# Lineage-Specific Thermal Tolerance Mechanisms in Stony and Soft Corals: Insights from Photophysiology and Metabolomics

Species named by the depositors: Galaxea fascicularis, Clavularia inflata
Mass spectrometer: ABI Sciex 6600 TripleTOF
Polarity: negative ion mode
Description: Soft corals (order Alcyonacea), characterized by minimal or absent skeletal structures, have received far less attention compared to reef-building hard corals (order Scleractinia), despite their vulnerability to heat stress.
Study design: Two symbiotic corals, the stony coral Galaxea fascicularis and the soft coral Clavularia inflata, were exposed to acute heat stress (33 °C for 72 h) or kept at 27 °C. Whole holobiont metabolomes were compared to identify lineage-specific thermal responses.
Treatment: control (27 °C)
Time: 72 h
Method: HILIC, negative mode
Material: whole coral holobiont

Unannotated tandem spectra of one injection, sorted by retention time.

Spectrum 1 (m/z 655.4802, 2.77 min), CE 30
-----
m/z 655.488 I 100
m/z 617.232 I 6
m/z 92.926 I 3
-----

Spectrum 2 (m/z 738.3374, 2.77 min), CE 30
-----
m/z 688.446 I 100
m/z 614.320 I 39
m/z 570.290 I 28
m/z 584.324 I 11
m/z 658.364 I 11
m/z 688.386 I 9
m/z 94.924 I 8
m/z 628.332 I 6
m/z 540.275 I 5
-----

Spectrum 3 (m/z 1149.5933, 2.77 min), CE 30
-----
m/z 1149.595 I 100
m/z 1149.708 I 5
-----

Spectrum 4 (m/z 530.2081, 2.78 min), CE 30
-----
m/z 480.307 I 100
m/z 255.231 I 58
m/z 494.228 I 28
m/z 224.067 I 8
m/z 244.076 I 7
m/z 480.278 I 6
-----

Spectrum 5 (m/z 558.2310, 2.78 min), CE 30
-----
m/z 522.251 I 100
m/z 508.333 I 30
m/z 283.260 I 10
m/z 197.957 I 8
m/z 520.237 I 7
m/z 508.355 I 6
m/z 506.329 I 5
-----

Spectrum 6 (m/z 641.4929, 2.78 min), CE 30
-----
m/z 641.498 I 100
m/z 142.982 I 5
m/z 436.482 I 2
-----

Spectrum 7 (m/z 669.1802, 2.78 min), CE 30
-----
m/z 609.156 I 100
m/z 533.139 I 84
m/z 657.501 I 74
m/z 505.177 I 19
m/z 532.165 I 11
m/z 549.167 I 9
m/z 533.192 I 6
m/z 657.466 I 5
m/z 633.117 I 5
-----

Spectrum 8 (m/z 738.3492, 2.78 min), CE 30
-----
m/z 688.427 I 100
m/z 628.423 I 27
m/z 463.355 I 21
m/z 614.304 I 16
m/z 570.273 I 11
m/z 570.285 I 10
m/z 658.330 I 8
m/z 540.281 I 7
m/z 584.296 I 6
m/z 540.257 I 6
-----

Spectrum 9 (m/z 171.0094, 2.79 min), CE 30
-----
m/z 92.027 I 100
m/z 135.032 I 97
-----

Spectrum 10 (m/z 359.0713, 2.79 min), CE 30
-----
m/z 302.932 I 100
m/z 59.014 I 66
m/z 154.042 I 36
m/z 173.016 I 19
-----

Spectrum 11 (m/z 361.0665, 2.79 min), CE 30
-----
m/z 325.203 I 100
m/z 198.950 I 39
m/z 59.014 I 32
m/z 281.110 I 23
-----

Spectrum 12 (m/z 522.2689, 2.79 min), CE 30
-----
m/z 464.309 I 100
m/z 267.271 I 21
m/z 462.285 I 15
-----

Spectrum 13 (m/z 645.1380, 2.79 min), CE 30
-----
m/z 645.139 I 100
m/z 609.159 I 88
m/z 533.144 I 73
m/z 565.175 I 12
m/z 607.182 I 5
m/z 531.164 I 4
-----

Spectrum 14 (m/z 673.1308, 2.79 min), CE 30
-----
m/z 673.131 I 100
m/z 637.156 I 58
m/z 637.123 I 5
m/z 645.132 I 5
m/z 593.242 I 5
m/z 533.145 I 4
m/z 623.441 I 4
m/z 563.146 I 3
m/z 593.161 I 3
m/z 593.182 I 2
-----

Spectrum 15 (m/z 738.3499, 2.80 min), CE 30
-----
m/z 688.429 I 100
m/z 463.355 I 51
m/z 570.287 I 31
m/z 686.367 I 13
m/z 510.252 I 10
m/z 540.269 I 10
m/z 658.336 I 8
m/z 94.924 I 7
m/z 688.359 I 5
m/z 688.521 I 5
m/z 658.158 I 5
m/z 628.331 I 5
m/z 614.298 I 5
-----

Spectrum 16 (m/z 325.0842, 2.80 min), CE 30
-----
m/z 173.075 I 100
m/z 129.057 I 22
-----

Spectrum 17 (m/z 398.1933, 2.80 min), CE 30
-----
m/z 362.198 I 100
m/z 148.081 I 43
m/z 202.113 I 25
m/z 116.071 I 19
-----

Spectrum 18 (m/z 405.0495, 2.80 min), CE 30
-----
m/z 201.063 I 100
m/z 183.057 I 90
m/z 173.072 I 59
m/z 367.214 I 57
m/z 97.033 I 29
m/z 369.242 I 29
m/z 147.052 I 23
m/z 175.044 I 20
m/z 112.041 I 16
-----

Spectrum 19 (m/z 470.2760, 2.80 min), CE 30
-----
m/z 255.230 I 100
m/z 134.074 I 31
-----

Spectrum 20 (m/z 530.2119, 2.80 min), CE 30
-----
m/z 480.300 I 100
m/z 255.234 I 99
m/z 480.222 I 34
m/z 494.226 I 33
m/z 351.165 I 10
m/z 478.224 I 9
m/z 351.145 I 7
m/z 253.974 I 6
m/z 130.886 I 4
-----

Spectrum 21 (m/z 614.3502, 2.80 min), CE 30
-----
m/z 132.883 I 100
m/z 115.040 I 93
-----

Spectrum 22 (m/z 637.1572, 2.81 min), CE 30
-----
m/z 637.155 I 100
m/z 584.193 I 19
m/z 128.894 I 4
-----

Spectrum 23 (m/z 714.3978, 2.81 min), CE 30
-----
m/z 628.420 I 100
m/z 409.311 I 41
m/z 678.409 I 13
m/z 664.431 I 11
m/z 634.423 I 6
m/z 583.364 I 4
-----

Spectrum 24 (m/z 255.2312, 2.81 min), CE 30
-----
m/z 219.084 I 100
m/z 198.954 I 71
-----

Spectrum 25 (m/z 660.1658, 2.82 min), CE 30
-----
m/z 660.170 I 100
m/z 590.163 I 9
m/z 578.200 I 7
m/z 546.160 I 5
m/z 622.189 I 5
m/z 546.182 I 5
m/z 592.149 I 5
m/z 580.205 I 5
m/z 592.180 I 5
m/z 624.201 I 4
m/z 624.181 I 3
m/z 520.180 I 3
m/z 527.261 I 3
m/z 548.181 I 3
-----

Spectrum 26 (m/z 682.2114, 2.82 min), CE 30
-----
m/z 630.425 I 100
m/z 590.165 I 90
m/z 411.312 I 60
m/z 578.220 I 55
m/z 632.429 I 36
m/z 518.189 I 33
m/z 546.172 I 32
m/z 578.192 I 25
m/z 622.181 I 24
m/z 410.312 I 21
m/z 562.160 I 19
m/z 660.197 I 13
m/z 546.216 I 9
m/z 219.100 I 8
-----

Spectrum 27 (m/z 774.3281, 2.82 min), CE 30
-----
m/z 688.351 I 100
m/z 686.363 I 79
m/z 756.498 I 49
m/z 130.886 I 33
m/z 724.343 I 29
m/z 756.527 I 20
m/z 756.570 I 20
m/z 628.409 I 18
m/z 688.394 I 12
m/z 722.358 I 10
m/z 724.371 I 5
m/z 722.326 I 5
-----

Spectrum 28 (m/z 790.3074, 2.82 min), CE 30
-----
m/z 146.868 I 100
m/z 740.305 I 83
m/z 752.232 I 36
m/z 702.334 I 35
m/z 738.316 I 24
m/z 752.197 I 12
m/z 716.466 I 12
m/z 704.384 I 12
m/z 144.872 I 8
-----

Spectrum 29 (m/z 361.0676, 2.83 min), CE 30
-----
m/z 114.053 I 100
m/z 59.012 I 58
-----

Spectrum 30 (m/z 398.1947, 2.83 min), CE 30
-----
m/z 362.191 I 100
m/z 108.043 I 44
m/z 43.020 I 7
-----
